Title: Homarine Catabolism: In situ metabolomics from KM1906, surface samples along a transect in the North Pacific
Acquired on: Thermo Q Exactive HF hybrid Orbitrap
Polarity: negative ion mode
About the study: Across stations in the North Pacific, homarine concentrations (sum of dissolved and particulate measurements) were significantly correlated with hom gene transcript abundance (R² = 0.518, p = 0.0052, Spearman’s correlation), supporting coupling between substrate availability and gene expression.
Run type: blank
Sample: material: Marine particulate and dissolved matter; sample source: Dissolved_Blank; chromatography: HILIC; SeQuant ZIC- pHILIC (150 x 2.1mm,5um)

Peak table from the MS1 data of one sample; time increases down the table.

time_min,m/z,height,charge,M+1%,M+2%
21.06,196.062,6.2e4,-,-,-
21.06,146.054,5.7e4,-,-,-
21.08,75.008,2.6e5,-,-,-
21.08,76.987,1.1e5,-,-,-
21.08,135.019,8.5e4,-,-,-
21.08,228.088,8.0e4,-,-,-
21.08,165.077,7.6e4,-,-,-
21.08,185.083,7.6e4,-,-,-
21.08,151.050,7.4e4,-,-,-
21.08,61.036,7.3e4,-,-,-
21.09,66.009,3.5e5,-,-,-
21.09,61.998,2.5e5,-,-,-
21.09,96.968,2.0e5,-,-,-
21.09,256.915,5.5e4,-,-,-
21.11,61.001,2.9e5,-,-,-
21.11,212.018,1.3e5,-,-,-
21.11,174.078,8.1e4,-,-,-
21.11,108.039,6.0e4,-,-,-
21.11,155.045,5.1e4,-,-,-
21.11,172.007,5.0e4,-,-,-
21.11,117.091,4.9e4,-,-,-
21.12,157.011,1.2e5,-,-,-
21.12,174.067,1.1e5,-,-,-
21.12,99.044,6.1e4,-,-,-
21.14,156.908,9.0e4,-,-,-
21.14,104.024,8.6e4,-,-,-
21.14,215.082,7.4e4,-,-,-
21.14,195.906,7.1e4,-,-,-
21.14,146.097,5.5e4,-,-,-
21.15,151.062,6.8e4,-,-,-
21.17,227.024,1.1e5,-,-,-
21.17,94.004,8.8e4,-,-,-
21.17,76.003,8.3e4,-,-,-
21.17,165.019,7.6e4,-,-,-
21.17,225.089,5.6e4,-,-,-
21.18,398.873,7.2e4,-,-,-
21.20,135.035,9.3e4,-,-,-
21.20,158.943,6.0e4,-,-,-
21.22,115.003,8.3e4,-,-,-
21.23,212.240,9.2e4,-,-,-
21.25,436.858,6.7e4,-,-,-
21.26,126.030,4.7e4,-,-,-
21.28,63.961,6.3e4,-,-,-
21.29,135.030,9.5e4,-,-,-
21.29,137.940,7.5e4,-,-,-
21.29,237.124,6.6e4,-,-,-
21.29,127.039,5.4e4,-,-,-
21.31,65.997,2.6e5,-,-,-
21.31,164.082,1.0e5,-,-,-
21.31,216.921,6.4e4,-,-,-
21.31,272.884,6.0e4,-,-,-
21.31,220.083,4.5e4,-,-,-
21.34,155.045,7.6e4,-,-,-
21.34,228.089,7.6e4,-,-,-
21.34,176.057,6.7e4,-,-,-
21.34,370.868,6.7e4,-,-,-
21.34,128.034,6.0e4,-,-,-
21.34,94.040,5.6e4,-,-,-
21.34,200.944,5.6e4,-,-,-
21.36,202.073,1.6e5,-,-,-
21.36,89.013,1.0e5,-,-,-
21.36,188.057,1.0e5,-,-,-
21.36,210.078,9.1e4,-,-,-
21.36,185.083,8.8e4,-,-,-
21.36,151.062,7.7e4,-,-,-
21.36,119.060,7.6e4,-,-,-
21.36,174.078,7.2e4,-,-,-
21.37,203.093,6.6e4,-,-,-
21.39,119.024,1.9e5,-,-,-
21.39,212.019,1.1e5,-,-,-
21.39,147.030,8.4e4,-,-,-
21.39,161.082,7.8e4,-,-,-
21.39,151.050,7.6e4,-,-,-
21.39,168.041,6.7e4,-,-,-
21.39,174.961,6.6e4,-,-,-
21.39,162.078,6.5e4,-,-,-
21.39,137.046,6.4e4,-,-,-
21.40,99.044,5.8e4,-,-,-
21.42,94.004,9.6e4,-,-,-
21.42,150.937,5.5e4,-,-,-
21.43,169.086,5.9e4,-,-,-
21.45,102.055,7.1e4,-,-,-
21.45,117.928,6.3e4,-,-,-
21.45,235.121,6.2e4,-,-,-
21.45,157.086,5.8e4,-,-,-
21.45,170.027,5.5e4,-,-,-
21.45,78.966,4.0e4,-,-,-
21.45,176.929,4.0e4,-,-,-
21.46,160.062,6.8e4,-,-,-
21.46,61.037,6.2e4,-,-,-
21.46,297.918,5.0e4,-,-,-
21.49,212.017,1.2e5,-,-,-
21.49,227.027,1.1e5,-,-,-
21.49,205.073,7.9e4,-,-,-
21.49,183.067,7.3e4,-,-,-
21.49,458.841,5.2e4,-,-,-
21.49,115.014,4.8e4,-,-,-
21.51,119.060,6.1e4,-,-,-
21.51,141.030,6.1e4,-,-,-
21.51,92.032,5.3e4,-,-,-
